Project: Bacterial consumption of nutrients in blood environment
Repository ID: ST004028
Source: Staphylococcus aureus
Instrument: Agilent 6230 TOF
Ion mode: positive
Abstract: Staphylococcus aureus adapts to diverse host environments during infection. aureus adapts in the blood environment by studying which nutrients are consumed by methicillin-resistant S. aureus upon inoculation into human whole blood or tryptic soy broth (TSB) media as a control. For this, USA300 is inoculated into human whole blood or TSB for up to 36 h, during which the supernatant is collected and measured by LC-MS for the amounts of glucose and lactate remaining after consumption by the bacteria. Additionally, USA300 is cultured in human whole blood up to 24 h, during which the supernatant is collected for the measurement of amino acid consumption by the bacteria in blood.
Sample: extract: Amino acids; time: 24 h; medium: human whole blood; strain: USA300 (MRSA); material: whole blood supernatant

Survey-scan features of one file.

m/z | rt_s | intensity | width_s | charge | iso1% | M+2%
60.081 | 668 | 1.8e5 | 93 | - | - | -
58.067 | 669 | 4.3e4 | 23 | - | - | -
244.208 | 676 | 4.7e4 | 8 | 1 | 16 | -
115.126 | 677 | 1.7e5 | 182 | - | - | -
268.149 | 677 | 7.1e4 | 9 | - | - | -
230.192 | 678 | 3.0e6 | 9 | 1 | 13 | 1
258.116 | 678 | 6.5e4 | 8 | - | - | -
252.174 | 678 | 6.3e4 | 9 | - | - | -
296.073 | 679 | 1.3e5 | 6 | 1 | 11 | 11
94.067 | 679 | 8.3e4 | 21 | - | - | -
280.099 | 679 | 7.5e4 | 10 | - | - | -
213.128 | 683 | 3.9e4 | 12 | 1 | 15 | -
141.116 | 684 | 1.5e5 | 47 | - | - | -
199.114 | 684 | 5.7e4 | 8 | - | - | -
178.127 | 684 | 4.2e4 | 61 | - | - | -
132.142 | 685 | 9.6e4 | 182 | - | - | -
199.117 | 685 | 6.4e4 | 8 | - | - | -
87.093 | 686 | 5.7e4 | 128 | - | - | -
131.117 | 687 | 7.1e4 | 58 | - | - | -
190.050 | 687 | 6.1e4 | 90 | - | - | -
247.167 | 688 | 4.7e4 | 8 | 1 | 16 | -
132.006 | 689 | 7.9e4 | 92 | - | - | -
230.191 | 693 | 4.0e6 | 8 | 1 | 14 | 1
252.173 | 693 | 7.7e4 | 8 | - | - | -
268.148 | 693 | 6.4e4 | 7 | - | - | -
121.121 | 693 | 4.5e4 | 16 | - | - | -
90.979 | 698 | 1.1e5 | 92 | - | - | -
83.062 | 698 | 4.8e4 | 108 | - | - | -
130.163 | 699 | 1.4e6 | 307 | 1 | 11 | -
149.022 | 701 | 4.1e4 | 90 | - | - | -
173.033 | 702 | 5.7e4 | 92 | - | - | -
266.164 | 703 | 3.9e4 | 10 | - | - | -
101.074 | 704 | 3.2e5 | 61 | - | - | -
200.180 | 704 | 1.9e5 | 11 | 1 | 13 | -
156.079 | 704 | 1.6e5 | 7 | - | - | -
229.159 | 709 | 1.0e5 | 14 | - | - | -
94.066 | 711 | 1.3e5 | 13 | - | - | -
133.099 | 712 | 3.4e5 | 6 | - | - | -
116.072 | 712 | 4.4e4 | 8 | - | - | -
175.122 | 715 | 5.9e4 | 9 | - | - | -
194.122 | 715 | 5.3e4 | 58 | 1 | 19 | -
149.131 | 716 | 2.2e5 | 56 | 1 | 14 | -
383.153 | 717 | 5.7e4 | 151 | - | - | -
143.121 | 717 | 4.4e4 | 81 | - | - | -
309.170 | 718 | 5.7e4 | 19 | - | - | -
147.115 | 720 | 2.1e6 | 13 | 1 | 8 | -
130.089 | 720 | 1.1e5 | 13 | - | - | -
129.104 | 720 | 5.6e4 | 56 | - | - | -
170.096 | 720 | 5.3e4 | 8 | 1 | 17 | -
189.139 | 721 | 6.7e4 | 5 | - | - | -
121.118 | 721 | 5.6e4 | 31 | - | - | -
161.132 | 721 | 4.9e4 | 7 | - | - | -
169.093 | 721 | 4.1e4 | 12 | - | - | -
200.180 | 722 | 2.0e5 | 9 | 1 | 13 | -
203.154 | 722 | 9.1e4 | 5 | - | - | -
89.509 | 725 | 6.7e4 | 12 | - | - | -
173.080 | 725 | 6.0e4 | 77 | 1 | 11 | -
181.107 | 725 | 3.8e4 | 86 | - | - | -
110.022 | 726 | 1.2e5 | 12 | - | - | -
226.095 | 737 | 1.2e5 | 42 | - | - | -
245.119 | 737 | 7.3e4 | 33 | - | - | -
214.095 | 737 | 5.7e4 | 41 | - | - | -
184.550 | 737 | 5.4e4 | 31 | - | - | -
228.105 | 737 | 5.1e4 | 18 | - | - | -
227.091 | 737 | 4.6e4 | 28 | - | - | -
185.069 | 738 | 2.7e5 | 42 | - | - | -
243.108 | 738 | 1.7e5 | 21 | - | - | -
112.061 | 738 | 1.1e5 | 41 | - | - | -
168.053 | 738 | 9.4e4 | 42 | - | - | -
127.030 | 738 | 8.6e4 | 41 | - | - | -
315.029 | 738 | 6.3e4 | 31 | - | - | -
187.075 | 738 | 5.1e4 | 42 | - | - | -
193.060 | 738 | 4.4e4 | 32 | - | - | -
176.043 | 738 | 4.1e4 | 33 | - | - | -
135.015 | 738 | 3.8e4 | 33 | - | - | -
231.109 | 739 | 7.0e4 | 43 | - | - | -
83.039 | 739 | 5.8e4 | 7 | - | - | -
83.058 | 739 | 4.1e4 | 7 | - | - | -
84.961 | 744 | 1.4e5 | 37 | - | - | -
122.549 | 744 | 8.0e4 | 41 | - | - | -
172.029 | 744 | 5.3e4 | 31 | - | - | -
61.008 | 744 | 5.0e4 | 57 | - | - | -
221.561 | 744 | 5.0e4 | 30 | - | - | -
317.132 | 744 | 3.9e4 | 47 | - | - | -
143.004 | 745 | 5.7e5 | 36 | 1 | 6 | 3
244.095 | 745 | 1.1e5 | 37 | - | - | -
213.056 | 745 | 7.8e4 | 33 | - | - | -
272.965 | 745 | 4.1e4 | 31 | - | - | -
331.007 | 746 | 9.9e4 | 31 | 1 | 12 | -
192.540 | 746 | 8.0e4 | 29 | - | - | -
125.987 | 746 | 6.0e4 | 36 | - | - | -
313.991 | 746 | 5.1e4 | 31 | - | - | -
259.090 | 747 | 1.0e6 | 53 | 1 | 13 | -
201.047 | 747 | 8.9e5 | 38 | 1 | 10 | -
242.075 | 747 | 8.2e5 | 38 | - | - | -
225.059 | 747 | 3.4e5 | 38 | - | - | -
184.031 | 747 | 3.2e5 | 36 | - | - | -
230.074 | 747 | 1.2e5 | 37 | - | - | -
208.045 | 747 | 7.1e4 | 33 | - | - | -
167.016 | 747 | 5.9e4 | 36 | - | - | -
245.114 | 749 | 6.5e4 | 18 | - | - | -
243.104 | 750 | 1.6e5 | 38 | - | - | -
228.098 | 750 | 4.4e4 | 29 | - | - | -
161.130 | 763 | 6.8e4 | 11 | - | - | -
157.171 | 764 | 9.8e4 | 11 | - | - | -
112.082 | 765 | 6.9e4 | 9 | - | - | -
269.105 | 765 | 4.6e4 | 26 | - | - | -
294.009 | 770 | 4.6e4 | 35 | - | - | -
133.585 | 770 | 4.1e4 | 7 | - | - | -
266.166 | 770 | 3.7e4 | 9 | - | - | -
188.179 | 772 | 1.1e6 | 11 | 1 | 14 | 1
252.983 | 772 | 4.6e4 | 35 | - | - | -
103.123 | 773 | 1.2e5 | 12 | - | - | -
292.013 | 773 | 5.0e4 | 33 | - | - | -
352.051 | 773 | 4.4e4 | 36 | 1 | 17 | 16
309.028 | 774 | 7.5e4 | 33 | - | - | -
250.986 | 774 | 4.4e4 | 33 | - | - | -
311.025 | 775 | 8.5e4 | 34 | 1 | 12 | -
245.119 | 775 | 4.6e4 | 103 | - | - | -
167.070 | 775 | 4.5e4 | 83 | - | - | -
208.060 | 776 | 5.2e4 | 14 | - | - | -
83.050 | 780 | 4.5e4 | 15 | - | - | -
158.005 | 780 | 4.2e4 | 48 | - | - | -
72.081 | 782 | 1.0e5 | 22 | - | - | -
195.066 | 782 | 1.2e5 | 75 | - | - | -
149.020 | 782 | 1.2e5 | 165 | - | - | -
75.094 | 782 | 8.8e4 | 29 | - | - | -
199.031 | 782 | 6.2e4 | 53 | - | - | -
241.112 | 782 | 5.2e4 | 40 | - | - | -
207.066 | 783 | 4.2e5 | 79 | - | - | -
179.071 | 783 | 3.5e5 | 83 | - | - | -
141.107 | 783 | 5.9e4 | 10 | - | - | -
221.116 | 783 | 4.7e4 | 198 | - | - | -
146.166 | 790 | 3.6e5 | 9 | - | - | -
147.166 | 790 | 4.0e4 | 9 | - | - | -
287.248 | 793 | 1.2e6 | 12 | 1 | 18 | 2
160.181 | 793 | 1.9e5 | 11 | 1 | 10 | -
144.127 | 793 | 1.2e5 | 13 | - | - | -
75.078 | 793 | 7.2e4 | 11 | - | - | -
103.089 | 794 | 3.8e4 | 37 | - | - | -
133.133 | 798 | 4.0e5 | 21 | - | - | -
245.237 | 801 | 8.3e4 | 12 | 1 | 16 | -
106.086 | 803 | 7.6e4 | 27 | - | - | -
203.226 | 806 | 1.3e5 | 11 | 1 | 13 | -
198.212 | 829 | 4.3e4 | 14 | 2 | 29 | -
269.111 | 927 | 3.9e4 | 12 | - | - | -
61.008 | 940 | 3.9e4 | 10 | - | - | -
127.031 | 948 | 3.8e4 | 88 | - | - | -
197.115 | 983 | 1.1e5 | 216 | - | - | -
133.118 | 987 | 8.8e4 | 6 | - | - | -
106.086 | 1062 | 8.2e4 | 286 | - | - | -
269.108 | 1104 | 6.8e4 | 345 | - | - | -
269.111 | 1122 | 6.5e4 | 62 | - | - | -
179.077 | 1196 | 1.2e5 | 21 | - | - | -
269.116 | 1227 | 4.6e4 | 15 | - | - | -
179.077 | 1315 | 1.1e5 | 15 | - | - | -
269.115 | 1320 | 5.7e4 | 12 | - | - | -
179.077 | 1358 | 1.1e5 | 15 | - | - | -
197.109 | 1375 | 1.2e5 | 10 | - | - | -
179.078 | 1386 | 1.1e5 | 21 | - | - | -
